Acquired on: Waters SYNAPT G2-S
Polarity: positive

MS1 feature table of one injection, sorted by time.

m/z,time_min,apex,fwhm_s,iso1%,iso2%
169.140,5.90,4.6e2,5,-,-
537.144,5.93,4.3e2,10,-,-
237.049,5.94,4.5e2,5,-,-
1023.254,5.94,5.4e2,7,-,-
195.154,5.95,4.0e2,7,-,-
324.183,5.96,4.2e2,16,-,-
240.264,5.96,4.0e2,6,-,-
101.005,5.97,4.5e2,2,-,-
908.226,5.97,6.9e2,2,-,-
1056.243,5.98,7.1e2,9,-,-
337.087,5.98,5.8e2,2,-,-
537.141,5.98,4.7e2,4,-,-
613.153,5.98,4.6e2,6,-,-
687.171,5.98,7.1e2,10,-,-
305.293,5.98,7.5e2,29,-,-
427.059,5.98,4.5e2,2,-,-
445.077,5.98,3.8e2,2,-,-
219.008,5.99,4.6e2,2,-,-
205.084,5.99,3.7e2,14,-,-
281.145,5.99,6.4e2,2,-,-
1170.289,5.99,4.2e2,3,-,-
487.483,5.99,4.8e2,1,-,-
949.250,6.00,4.8e2,3,-,-
150.024,6.00,3.9e2,11,-,-
835.200,6.01,7.2e2,14,-,-
173.059,6.01,5.9e2,5,-,-
258.271,6.01,4.8e2,3,-,-
982.212,6.01,3.7e2,2,-,-
259.253,6.01,3.7e2,2,-,-
1095.274,6.01,4.3e2,2,-,-
761.194,6.02,5.4e2,2,-,-
1097.262,6.02,5.2e2,5,-,-
265.192,6.02,4.7e2,13,-,-
1129.254,6.03,5.4e2,6,-,-
361.081,6.03,5.0e2,2,-,-
87.091,6.03,4.4e2,4,-,-
1024.254,6.03,4.9e2,2,74,-
947.227,6.03,4.4e2,1,-,-
836.198,6.03,4.4e2,4,-,-
1169.284,6.03,3.7e2,5,-,-
134.024,6.04,4.5e2,3,-,-
950.240,6.04,4.5e2,4,-,-
1057.245,6.04,5.2e2,10,-,-
800.210,6.04,4.8e2,9,-,-
486.480,6.07,8.3e2,3,-,-
874.234,6.08,5.2e2,2,-,-
1128.266,6.08,3.9e2,3,-,-
98.974,6.08,3.9e2,2,-,-
875.220,6.08,7.0e2,3,49,-
873.216,6.08,6.6e2,4,-,-
1054.247,6.09,8.0e2,14,-,-
459.457,6.09,5.1e2,5,-,-
1097.271,6.09,4.3e2,7,83,-
240.261,6.09,4.2e2,14,-,-
983.232,6.09,5.1e2,7,-,-
411.095,6.09,4.0e2,4,-,-
192.071,6.09,3.9e2,4,-,-
834.209,6.09,6.9e2,2,-,-
486.486,6.09,5.0e2,2,-,-
1171.288,6.10,4.7e2,5,44,-
354.156,6.10,4.4e2,2,-,-
907.229,6.11,4.4e2,9,-,-
1130.266,6.12,4.5e2,6,-,-
147.045,6.12,4.0e2,4,-,-
710.170,6.12,3.7e2,5,-,-
1055.246,6.12,6.6e2,11,-,-
515.511,6.12,4.3e2,6,-,-
182.186,6.13,6.2e2,10,-,-
1096.274,6.13,5.3e2,5,-,-
81.070,6.13,4.9e2,10,-,-
762.192,6.17,5.4e2,5,-,-
486.485,6.18,6.9e2,2,-,-
427.064,6.19,4.9e2,5,-,-
161.048,6.19,4.5e2,5,-,-
1056.258,6.19,4.4e2,3,-,-
347.170,6.20,3.9e2,5,-,-
687.175,6.20,4.7e2,4,-,-
612.161,6.20,3.8e2,4,-,-
761.176,6.23,7.5e2,4,-,-
799.207,6.23,4.9e2,3,-,-
411.096,6.23,4.1e2,12,-,-
237.058,6.24,4.0e2,3,-,-
1097.280,6.24,3.8e2,5,-,-
173.172,6.24,3.8e2,7,-,-
515.516,6.25,5.9e2,10,-,-
145.029,6.25,3.9e2,2,-,-
948.242,6.26,8.3e2,3,-,-
835.199,6.26,6.7e2,6,-,-
163.038,6.26,6.0e2,9,-,-
1021.256,6.26,5.7e2,15,-,-
874.228,6.26,6.8e2,14,45,-
279.128,6.26,5.6e2,4,-,-
710.176,6.26,4.2e2,3,-,-
324.184,6.26,6.0e2,2,-,-
688.168,6.26,5.8e2,5,-,-
252.028,6.26,4.3e2,9,-,-
236.990,6.27,4.2e2,2,-,-
195.155,6.27,4.3e2,14,-,-
117.035,6.27,4.0e2,7,-,-
1129.266,6.27,4.3e2,14,-,-
